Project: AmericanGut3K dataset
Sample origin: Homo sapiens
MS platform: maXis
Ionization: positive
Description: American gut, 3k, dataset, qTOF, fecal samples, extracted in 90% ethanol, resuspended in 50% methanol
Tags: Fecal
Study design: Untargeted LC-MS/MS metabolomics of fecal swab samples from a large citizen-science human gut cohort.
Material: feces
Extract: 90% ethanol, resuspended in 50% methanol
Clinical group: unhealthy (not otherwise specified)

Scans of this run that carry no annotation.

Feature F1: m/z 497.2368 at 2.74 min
495.241 | 9999
497.235 | 3127
437.234 | 796
438.237 | 299

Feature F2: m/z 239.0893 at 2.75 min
239.086 | 9999
181.083 | 1075
213.039 | 968
189.065 | 860
163.068 | 538
188.872 | 538

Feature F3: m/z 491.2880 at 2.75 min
473.259 | 9999
103.038 | 6010
437.238 | 4880
89.058 | 4467
133.085 | 3430
491.286 | 2141
235.118 | 1755
131.069 | 1410
475.270 | 1383
191.093 | 1197
219.121 | 904
474.257 | 891
134.088 | 758
177.111 | 745
175.094 | 665
323.171 | 652
87.043 | 638
279.149 | 625
411.234 | 612
455.258 | 598
370.196 | 572
200.077 | 532
297.158 | 505
237.137 | 479
293.075 | 452
324.120 | 452
283.190 | 439
177.068 | 425

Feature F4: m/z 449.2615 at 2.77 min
236.125 | 9999
239.083 | 3527
370.695 | 1333
237.135 | 1278
337.056 | 1222
255.085 | 1055
330.126 | 1000
207.046 | 806
360.085 | 806
236.038 | 778
344.031 | 778
354.119 | 778
218.086 | 750
429.073 | 750
278.028 | 722
369.054 | 722
388.095 | 722
447.345 | 722
164.155 | 695
286.138 | 695
350.110 | 666
210.048 | 639
396.094 | 639
126.088 | 611
233.077 | 611
307.113 | 611
432.129 | 611
174.104 | 583

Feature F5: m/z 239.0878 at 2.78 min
239.088 | 9999
89.056 | 1246
203.130 | 1020
81.060 | 708
84.960 | 623
214.921 | 623
138.089 | 567

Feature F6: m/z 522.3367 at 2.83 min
503.305 | 9999
520.332 | 8500
133.084 | 3877
89.058 | 3745
177.111 | 2397
504.310 | 1899
221.139 | 954
522.338 | 561
505.309 | 532
459.282 | 445
90.061 | 329
353.215 | 329
265.160 | 301
134.089 | 286
327.202 | 258
178.115 | 249
87.044 | 234
309.187 | 225
107.071 | 222

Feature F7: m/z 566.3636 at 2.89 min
564.360 | 9999
547.332 | 6581
89.058 | 5165
133.085 | 4318
177.112 | 1885
548.337 | 1506
221.137 | 851
566.363 | 586
87.043 | 429
549.341 | 416
131.071 | 336
175.097 | 305
265.162 | 292
134.087 | 222

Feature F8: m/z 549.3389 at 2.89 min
547.332 | 9999
133.085 | 9516
89.058 | 6694
177.111 | 5048
221.138 | 1455
87.043 | 878
131.069 | 851
134.087 | 740
309.192 | 646
265.166 | 632
503.315 | 550
178.115 | 547
175.096 | 543
549.334 | 525
353.217 | 462
371.226 | 436
327.195 | 416
459.275 | 395
415.254 | 290
239.147 | 288
283.176 | 288
219.122 | 232
529.321 | 215

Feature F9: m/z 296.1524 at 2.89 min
296.153 | 9999
294.147 | 1629
294.111 | 674
87.040 | 637
139.050 | 562
251.120 | 543
263.126 | 524
272.131 | 506
178.121 | 487
105.033 | 468
164.067 | 449
190.046 | 449
245.089 | 449
244.019 | 412
195.146 | 393
260.010 | 374
291.047 | 356
147.021 | 318

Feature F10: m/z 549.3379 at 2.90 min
547.333 | 9999
133.085 | 9252
89.058 | 6991
177.111 | 5375
221.136 | 987
265.164 | 846
87.043 | 751
131.070 | 696
309.190 | 637
134.089 | 525
353.214 | 507
549.341 | 489
175.096 | 468
503.306 | 435
397.245 | 422
283.172 | 309
459.279 | 293
222.139 | 284
178.118 | 283
90.064 | 279
310.195 | 254
415.256 | 253
219.124 | 214
327.206 | 214
239.145 | 207

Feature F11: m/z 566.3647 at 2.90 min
564.358 | 9999
547.333 | 6186
89.058 | 3095
133.085 | 2946
177.112 | 1640
548.336 | 1568
221.137 | 498
549.337 | 464
566.364 | 451
265.161 | 405
309.187 | 202

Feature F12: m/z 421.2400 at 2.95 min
421.241 | 9999
419.221 | 3147
362.693 | 920
238.963 | 871
360.080 | 823
377.897 | 823
345.066 | 799
212.150 | 774
274.999 | 726
231.830 | 678
184.921 | 629
382.853 | 629
166.091 | 581
274.056 | 557
316.052 | 557
319.166 | 557
399.096 | 557
362.184 | 533
390.137 | 533
344.910 | 484
419.702 | 484
385.178 | 460
390.047 | 460
219.141 | 436
399.061 | 436
360.124 | 412
378.205 | 412
313.131 | 387

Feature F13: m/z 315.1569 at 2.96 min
315.155 | 9999
251.081 | 1805
207.052 | 1173
277.094 | 973
293.138 | 923
166.089 | 832
89.058 | 682
163.028 | 682
136.077 | 466
207.020 | 449
145.015 | 433
188.102 | 433
296.848 | 416
187.027 | 408
271.143 | 399
227.104 | 374
220.099 | 358
113.976 | 349
161.959 | 333
191.021 | 300
222.092 | 300
189.049 | 291
144.069 | 283
183.074 | 266
218.093 | 266
263.076 | 266
209.062 | 258
210.122 | 258

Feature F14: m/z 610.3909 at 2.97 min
608.385 | 9999
591.358 | 4931
133.084 | 3154
89.058 | 2666
177.111 | 2086
592.362 | 942
610.389 | 589
593.365 | 365
131.068 | 244
87.043 | 221

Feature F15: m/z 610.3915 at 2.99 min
608.384 | 9999
591.359 | 4240
133.085 | 2817
89.059 | 2223
592.365 | 1385
177.111 | 897
610.391 | 560
221.141 | 507
353.217 | 432
134.087 | 393
593.356 | 333
397.252 | 241
219.122 | 234

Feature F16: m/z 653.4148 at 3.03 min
635.384 | 9999
89.058 | 9806
653.418 | 9258
133.084 | 8192
177.110 | 3393
636.391 | 2808
637.393 | 1111
87.043 | 956
353.215 | 875
134.085 | 815
131.069 | 727
283.173 | 713
175.094 | 552
591.363 | 518
547.337 | 424
117.086 | 384
651.784 | 377
90.062 | 330
547.265 | 330
613.353 | 330
221.134 | 310
316.093 | 310
507.267 | 310
354.227 | 283
479.280 | 269
551.302 | 263
397.247 | 256
444.141 | 256

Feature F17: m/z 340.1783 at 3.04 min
340.178 | 9999
337.668 | 219
338.188 | 188
133.086 | 165
210.115 | 157
212.123 | 133
238.876 | 129
220.148 | 118
153.055 | 114
309.065 | 114
329.697 | 110
80.053 | 106
90.065 | 102
208.051 | 102
295.135 | 102
337.157 | 102
141.014 | 98
180.126 | 94
259.158 | 94
312.124 | 90
89.056 | 86
95.088 | 86
164.029 | 86
190.085 | 86
316.156 | 86
288.117 | 82
209.024 | 78

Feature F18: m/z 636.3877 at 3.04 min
133.085 | 9999
89.058 | 9621
177.112 | 6546
636.388 | 4745
221.138 | 2813
87.042 | 2279
309.187 | 1772
283.175 | 1078
397.248 | 1046
175.098 | 1014
131.068 | 912
134.087 | 880
265.167 | 770
353.220 | 629
266.170 | 565
547.335 | 565
107.069 | 539
178.121 | 533
459.277 | 520
135.089 | 449
529.321 | 449
591.364 | 430
573.337 | 424
441.267 | 411
333.072 | 404
327.196 | 392
617.363 | 385
503.295 | 372

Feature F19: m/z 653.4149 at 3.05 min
635.386 | 9999
133.085 | 9380
653.415 | 8953
89.058 | 8830
177.112 | 3157
636.387 | 3097
221.137 | 1526
87.042 | 1296
131.071 | 796
637.392 | 782
397.244 | 447
310.198 | 434
638.393 | 421
485.302 | 401
591.355 | 395
175.098 | 381
309.188 | 381
441.267 | 381
115.072 | 368
135.104 | 368
265.162 | 329
136.097 | 289
219.116 | 283
596.596 | 276
347.141 | 263
178.116 | 243
177.063 | 237
539.275 | 237

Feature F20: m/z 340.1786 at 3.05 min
340.179 | 9999
89.058 | 214
338.674 | 153
338.175 | 147
136.075 | 144
149.009 | 115
277.094 | 115
317.150 | 112
299.838 | 109
117.067 | 96
161.132 | 96
268.942 | 96
308.179 | 96
337.672 | 93
153.079 | 89
178.050 | 89
227.106 | 89
155.060 | 83
232.053 | 83
198.088 | 80
223.137 | 77
207.054 | 74
144.075 | 70
282.889 | 70
260.146 | 67
320.203 | 67
338.146 | 67

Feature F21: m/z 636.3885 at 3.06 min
89.059 | 9999
133.085 | 8267
177.112 | 3793
636.387 | 3624
221.137 | 1863
265.162 | 1830
309.195 | 1245
131.070 | 948
503.305 | 813
283.178 | 787
592.353 | 779
178.109 | 644
485.286 | 550
591.343 | 499
397.244 | 466
219.120 | 449
115.074 | 423
416.191 | 381
177.073 | 356
223.156 | 347
134.088 | 339
239.163 | 322
267.180 | 322
263.145 | 313
547.334 | 313
413.854 | 305
441.276 | 305
107.070 | 288

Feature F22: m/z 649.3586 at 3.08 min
133.083 | 9999
89.058 | 8315
649.367 | 6835
103.036 | 4030
309.196 | 3979
177.113 | 3215
87.041 | 3010
635.416 | 2448
636.377 | 2347
635.374 | 2092
589.335 | 2041
401.177 | 1786
618.074 | 1786
134.086 | 1734
221.122 | 1683
396.935 | 1683
416.164 | 1683
90.062 | 1632
131.065 | 1632
325.157 | 1632
265.936 | 1582
366.155 | 1582
120.071 | 1428
235.053 | 1428
476.892 | 1428
286.709 | 1377
341.186 | 1377
397.243 | 1377

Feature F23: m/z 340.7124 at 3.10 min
89.058 | 9999
133.084 | 8144
177.111 | 3432
102.065 | 1604
155.100 | 1516
124.081 | 1237
90.062 | 1142
80.054 | 1074
146.095 | 951
131.072 | 666
164.101 | 659
134.089 | 517
199.126 | 394
142.087 | 388
219.120 | 299
87.041 | 292
117.089 | 279
239.146 | 265
309.184 | 251
183.141 | 245
265.171 | 245
165.128 | 224
216.060 | 224
227.078 | 224
221.139 | 218
279.153 | 218

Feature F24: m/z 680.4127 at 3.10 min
133.085 | 9999
89.058 | 6201
680.412 | 4436
177.111 | 3730
221.139 | 2234
529.323 | 969
547.333 | 909
265.167 | 884
175.094 | 858
309.185 | 731
327.201 | 620
131.066 | 603
416.258 | 544
87.044 | 501
441.269 | 416
503.314 | 416
178.119 | 399
485.306 | 382
591.355 | 374
223.154 | 357
353.222 | 357
549.438 | 357
573.362 | 348
133.109 | 331
627.322 | 297
661.405 | 297
117.088 | 289
90.057 | 280

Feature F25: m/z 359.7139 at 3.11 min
133.085 | 9999
166.089 | 6901
89.058 | 6507
177.114 | 4470
188.102 | 4315
233.066 | 3687
351.200 | 3687
210.118 | 3490
337.178 | 3490
218.097 | 3215
315.155 | 3215
329.187 | 2823
232.134 | 2667
240.112 | 2588
196.087 | 2313
277.099 | 1960
87.934 | 1921
351.702 | 1921
321.122 | 1843
259.085 | 1725
265.157 | 1686
358.211 | 1686
94.928 | 1607
358.137 | 1607
145.019 | 1568
315.123 | 1568
307.135 | 1450
90.060 | 1334

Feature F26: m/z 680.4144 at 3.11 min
133.084 | 9999
89.059 | 5745
680.410 | 5140
177.113 | 3947
221.138 | 2361
309.193 | 1611
441.268 | 959
547.335 | 898
415.252 | 750
178.113 | 738
485.298 | 652
353.219 | 639
87.041 | 590
635.381 | 566
564.162 | 553
265.161 | 541
397.240 | 541
176.093 | 529
355.165 | 480
646.947 | 480
327.191 | 467
183.093 | 443
267.188 | 443
226.044 | 430
131.074 | 406
133.063 | 406
266.107 | 393
617.210 | 393

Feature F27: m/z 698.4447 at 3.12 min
696.437 | 9999
89.058 | 2527
133.086 | 2527
679.411 | 1870
177.113 | 1373
698.452 | 749
680.419 | 600
221.134 | 488
87.044 | 430
131.071 | 290
309.196 | 269
529.337 | 256
265.168 | 248
681.412 | 248
397.239 | 244

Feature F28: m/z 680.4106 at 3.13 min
133.085 | 9999
177.112 | 4680
89.058 | 3850
680.410 | 3315
309.191 | 1525
334.039 | 1203
619.005 | 1096
337.029 | 1042
397.239 | 1042
221.133 | 989
610.228 | 989
548.238 | 909
642.866 | 882
175.092 | 856
461.017 | 829
659.628 | 829
409.122 | 802
529.666 | 802
546.409 | 802
218.113 | 775
485.287 | 775
503.240 | 775
222.139 | 749
407.174 | 749
87.041 | 722
206.120 | 722
562.775 | 722
620.188 | 695

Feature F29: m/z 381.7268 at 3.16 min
89.058 | 9999
133.084 | 9020
188.104 | 7518
144.076 | 6970
373.213 | 6666
166.092 | 5506
210.119 | 4267
177.111 | 4105
251.079 | 2905
276.160 | 2479
362.220 | 1707
277.091 | 1666
233.070 | 1544
362.737 | 1483
232.129 | 1382
205.091 | 1240
131.071 | 1198
373.727 | 1198
175.095 | 1077
229.770 | 1016
240.113 | 1016
375.205 | 975
254.152 | 915
379.177 | 915
359.155 | 833
380.113 | 813
373.171 | 772
298.903 | 752

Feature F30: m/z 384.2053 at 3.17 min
384.205 | 9999
89.059 | 951
166.089 | 590
381.696 | 579
382.199 | 523
177.112 | 460
133.083 | 449
373.203 | 244
381.197 | 167
373.715 | 159
188.101 | 149
90.062 | 122
266.174 | 104
374.213 | 101
372.126 | 96
193.949 | 93
276.161 | 90
303.085 | 88
382.691 | 88
351.712 | 85
147.092 | 82
117.088 | 80
363.176 | 80
221.138 | 77
257.126 | 77

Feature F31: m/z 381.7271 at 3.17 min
89.059 | 9999
133.083 | 7311
373.212 | 6052
166.090 | 5350
210.118 | 4527
177.112 | 3679
359.188 | 3534
144.078 | 2954
188.102 | 2833
221.141 | 2759
232.132 | 2711
321.126 | 2033
251.079 | 1839
374.221 | 1743
254.141 | 1646
175.095 | 1501
107.069 | 1477
240.104 | 1380
155.095 | 1162
144.033 | 1114
207.054 | 1090
181.037 | 992
375.197 | 992
144.013 | 920
133.142 | 871
265.172 | 847
196.020 | 823
218.102 | 823

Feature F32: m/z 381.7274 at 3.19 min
166.091 | 9999
177.111 | 6925
89.060 | 6156
133.083 | 6003
188.105 | 3539
251.073 | 3282
103.036 | 3232
87.041 | 2924
173.076 | 2668
217.103 | 2206
167.096 | 2000
283.234 | 2000
319.890 | 2000
191.089 | 1950
91.064 | 1898
196.087 | 1898
276.156 | 1744
240.118 | 1693
348.134 | 1641
182.082 | 1590
359.178 | 1590
235.117 | 1539
267.108 | 1539
284.191 | 1539
349.237 | 1539
144.074 | 1488
252.086 | 1488
161.060 | 1436

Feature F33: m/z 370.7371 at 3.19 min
133.086 | 9999
89.057 | 8505
155.099 | 6371
124.082 | 4482
199.125 | 3840
177.109 | 3415
103.037 | 3261
166.091 | 2956
362.227 | 2529
146.094 | 2408
188.102 | 2256
80.053 | 1950
87.045 | 1769
358.015 | 1402
174.971 | 1311
297.990 | 1280
109.057 | 1219
131.071 | 1189
362.732 | 1128
232.128 | 1097
241.165 | 1097
121.083 | 1067
315.160 | 1036
318.697 | 1036
144.077 | 1006
227.061 | 1006
147.095 | 975
348.000 | 975

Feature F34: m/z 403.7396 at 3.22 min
89.058 | 9999
133.085 | 7134
166.090 | 5548
395.223 | 4554
188.101 | 3372
144.077 | 2917
177.111 | 2699
232.126 | 2175
210.118 | 2091
251.080 | 1856
90.062 | 1686
243.151 | 1686
381.193 | 1652
199.127 | 1618
384.234 | 1299
381.692 | 1198
124.081 | 1130
298.165 | 1079
221.136 | 1029
145.015 | 961
395.732 | 928
402.214 | 928
189.041 | 894
384.733 | 792
347.170 | 742
392.760 | 725
351.203 | 691
385.244 | 691

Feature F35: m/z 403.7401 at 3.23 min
89.058 | 9999
395.226 | 9600
188.104 | 7733
133.086 | 6963
177.114 | 5961
166.090 | 5301
232.130 | 5127
144.076 | 4241
210.114 | 3523
254.141 | 3180
155.100 | 2635
395.733 | 2034
90.062 | 1976
396.230 | 1604
189.046 | 1490
221.134 | 1432
277.097 | 1375
207.053 | 1347
173.082 | 1318
87.040 | 1289
283.176 | 1260
349.177 | 1089
276.157 | 1060
167.093 | 1031
211.117 | 1031
391.190 | 1003
241.102 | 974
346.153 | 974

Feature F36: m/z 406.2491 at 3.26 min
133.085 | 9999
89.058 | 9945
177.113 | 6996
155.099 | 3496
102.066 | 3327
124.080 | 2226
199.125 | 2106
80.053 | 1504
146.094 | 1372
221.138 | 1251
111.072 | 854
87.043 | 746
117.089 | 608
90.061 | 511
175.100 | 475
193.048 | 469
107.069 | 439
134.089 | 427
265.160 | 421
168.102 | 379
164.106 | 373
353.221 | 373
103.070 | 337
131.068 | 325
103.037 | 313
142.091 | 307
243.142 | 277
178.113 | 271

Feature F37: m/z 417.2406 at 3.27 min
89.058 | 9999
133.084 | 8490
166.090 | 4255
144.077 | 3388
177.111 | 3139
188.103 | 2917
221.140 | 1517
232.130 | 1483
210.114 | 1476
134.088 | 880
178.114 | 693
102.067 | 679
239.147 | 665
124.078 | 644
417.239 | 630
243.146 | 624
199.129 | 603
265.164 | 554
87.041 | 506
155.098 | 492
229.098 | 457
415.238 | 409
222.144 | 395
217.102 | 388
175.098 | 360
406.250 | 346
146.098 | 333
189.097 | 333

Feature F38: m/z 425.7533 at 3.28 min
89.059 | 9999
417.239 | 8402
166.090 | 7827
133.085 | 7628
144.077 | 4865
417.744 | 4166
210.117 | 3859
188.103 | 3430
177.112 | 3195
406.245 | 2028
221.138 | 1813
232.127 | 1651
276.155 | 1544
199.125 | 1418
131.072 | 1203
418.244 | 1131
155.101 | 1041
107.069 | 1023
414.760 | 1023
134.091 | 934
233.074 | 915
263.141 | 915
216.067 | 897
90.062 | 880
88.875 | 808
189.045 | 808
207.052 | 772
254.142 | 772

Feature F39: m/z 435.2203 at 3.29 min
435.224 | 9999
89.058 | 3549
133.085 | 2462
432.715 | 1680
433.210 | 1507
241.115 | 1106
276.165 | 1069
103.074 | 1030
424.237 | 935
166.086 | 840
217.111 | 763
138.035 | 687
400.138 | 687
205.102 | 668
144.074 | 649
195.090 | 630
272.136 | 611
170.048 | 572
232.124 | 572
243.153 | 572
280.101 | 553
391.182 | 553
147.038 | 534
233.070 | 534
336.654 | 534
398.135 | 534
417.087 | 534
221.137 | 515

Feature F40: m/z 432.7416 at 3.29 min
133.085 | 9999
424.229 | 8236
103.036 | 4855
89.056 | 4707
415.723 | 4634
239.128 | 4118
168.053 | 3676
396.047 | 3602
355.072 | 3458
177.113 | 3089
399.050 | 3089
219.121 | 2794
406.204 | 2721
405.179 | 2647
153.073 | 2573
425.224 | 2573
220.144 | 2500
247.108 | 2500
210.999 | 2427
232.125 | 2427
103.074 | 2354
279.161 | 2354
401.229 | 2354
379.225 | 2280
89.039 | 2206
224.129 | 2206
365.203 | 2206
147.064 | 2133

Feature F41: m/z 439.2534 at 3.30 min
89.058 | 9999
133.084 | 8793
177.112 | 5327
166.089 | 4504
210.116 | 3432
188.103 | 3278
144.075 | 2768
221.140 | 1584
87.043 | 1520
199.124 | 1352
254.141 | 1032
243.152 | 936
155.099 | 928
90.062 | 920
437.238 | 816
102.065 | 768
175.099 | 760
276.162 | 736
265.161 | 560
161.121 | 512
287.178 | 512
232.134 | 488
239.153 | 456
199.096 | 448
429.260 | 440
309.194 | 424
353.215 | 424
339.227 | 368

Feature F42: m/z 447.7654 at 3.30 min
428.132 | 9999
133.085 | 6171
89.059 | 5991
445.156 | 5331
177.110 | 5302
439.255 | 4790
429.138 | 3274
232.133 | 2854
144.078 | 2793
166.090 | 2641
410.119 | 2221
210.115 | 2192
439.754 | 2087
188.102 | 1832
154.052 | 1577
254.147 | 1577
436.772 | 1546
252.040 | 1471
430.146 | 1396
221.141 | 1261
199.122 | 1036
267.064 | 931
446.164 | 901
239.070 | 871
440.235 | 796
440.749 | 796
277.098 | 781
436.230 | 781

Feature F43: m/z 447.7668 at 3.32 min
89.058 | 9999
428.133 | 7026
133.084 | 6767
439.249 | 5698
177.112 | 4213
210.117 | 3779
166.090 | 3667
439.755 | 3159
429.140 | 2478
188.105 | 2242
445.156 | 1809
144.076 | 1772
254.142 | 1759
428.265 | 1487
154.050 | 1424
221.140 | 1277
232.128 | 1227
410.129 | 1214
87.044 | 1177
440.249 | 1177
446.168 | 1177
103.036 | 1003
196.088 | 1003
284.135 | 768
175.101 | 731
191.036 | 644
267.064 | 644
437.270 | 644

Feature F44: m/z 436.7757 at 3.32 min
133.085 | 9999
89.058 | 7636
177.110 | 4814
166.089 | 2973
221.138 | 2496
144.077 | 1958
428.268 | 1815
188.102 | 1428
435.223 | 1319
199.122 | 1168
80.054 | 924
155.097 | 899
175.097 | 857
87.044 | 748
210.117 | 680
243.144 | 638
283.176 | 580
168.104 | 504
90.060 | 403
287.191 | 378
124.082 | 370
265.172 | 370
338.190 | 345
232.124 | 336
239.147 | 328
113.057 | 319
142.090 | 319
188.065 | 303

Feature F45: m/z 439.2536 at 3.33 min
89.058 | 9999
133.084 | 7240
177.112 | 6576
166.090 | 4941
144.077 | 3437
221.139 | 2783
188.103 | 2190
210.116 | 1512
439.248 | 1278
87.042 | 1114
102.064 | 990
232.132 | 974
117.090 | 787
155.099 | 756
428.261 | 686
254.144 | 678
199.125 | 647
131.070 | 639
175.088 | 561
437.245 | 514
276.158 | 499
327.205 | 499
353.218 | 483
243.150 | 475
186.116 | 467
283.178 | 452
124.082 | 444
391.190 | 398

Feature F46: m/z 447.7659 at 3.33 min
428.132 | 9999
89.059 | 7831
133.085 | 6293
166.087 | 5156
439.258 | 4738
429.135 | 3647
188.103 | 3571
177.110 | 3466
445.159 | 3318
210.118 | 2915
144.079 | 2018
232.128 | 1929
440.259 | 1809
173.079 | 1584
439.756 | 1554
267.069 | 1525
251.086 | 1465
410.122 | 1345
321.076 | 1091
201.056 | 1031
428.262 | 986
430.134 | 956
446.160 | 942
211.922 | 837
233.075 | 807
437.284 | 807
445.239 | 807
194.054 | 792

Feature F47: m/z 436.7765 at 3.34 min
89.058 | 9999
133.085 | 8417
177.111 | 6528
199.125 | 4213
166.091 | 2925
221.138 | 2822
144.076 | 1673
435.235 | 1520
155.098 | 1494
232.139 | 1354
210.116 | 1290
178.115 | 1251
87.042 | 1099
188.099 | 1086
175.095 | 1022
406.249 | 856
164.102 | 843
80.053 | 830
102.064 | 792
107.068 | 702
103.022 | 651
131.070 | 638
434.863 | 638
287.689 | 613
103.897 | 587
414.780 | 575
254.137 | 562
357.203 | 562

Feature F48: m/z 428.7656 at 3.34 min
89.058 | 9999
133.085 | 6635
177.110 | 3022
155.097 | 2551
87.043 | 1276
199.123 | 1118
221.139 | 1044
164.104 | 1035
124.079 | 1008
102.067 | 980
134.086 | 961
146.095 | 906
131.068 | 601
193.050 | 536
239.145 | 518
384.233 | 490
199.099 | 481
201.110 | 462
237.073 | 453
413.272 | 425
309.191 | 407
151.066 | 379
303.121 | 370
395.207 | 360
80.053 | 342
203.118 | 314
397.241 | 314
92.078 | 305

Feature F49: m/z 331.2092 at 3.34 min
331.209 | 9999
329.190 | 1262
329.138 | 546
255.106 | 266
137.029 | 251
291.117 | 236
196.092 | 229
124.074 | 221
216.096 | 221
163.119 | 214
165.074 | 184
220.031 | 184
267.049 | 184
201.904 | 170
287.054 | 162
126.087 | 148
263.063 | 148
283.095 | 148
139.134 | 140
177.163 | 133
281.073 | 125

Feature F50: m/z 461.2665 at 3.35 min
133.085 | 9999
89.058 | 9813
177.112 | 4968
144.076 | 4265
166.090 | 3867
188.101 | 2646
210.114 | 2253
221.138 | 2191
199.125 | 2109
232.127 | 1605
155.100 | 1557
461.263 | 1144
254.145 | 1047
87.043 | 909
124.080 | 834
283.178 | 799
265.162 | 655
458.232 | 586
439.253 | 572
168.103 | 565
353.221 | 537
459.277 | 524
80.054 | 489
102.067 | 462
450.270 | 462
151.093 | 434
134.087 | 400
175.099 | 400

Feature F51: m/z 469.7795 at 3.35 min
89.058 | 9999
133.086 | 7577
461.268 | 6874
188.104 | 5131
177.112 | 4970
166.089 | 4797
232.132 | 3718
210.115 | 3257
221.135 | 2751
265.169 | 1815
461.768 | 1772
276.163 | 1584
298.167 | 1398
90.062 | 1268
467.245 | 1239
462.274 | 1196
458.789 | 1138
450.285 | 1110
240.115 | 994
305.170 | 994
102.066 | 879
277.163 | 850
133.034 | 749
435.219 | 749
447.240 | 749
456.528 | 720
254.142 | 691
417.246 | 691
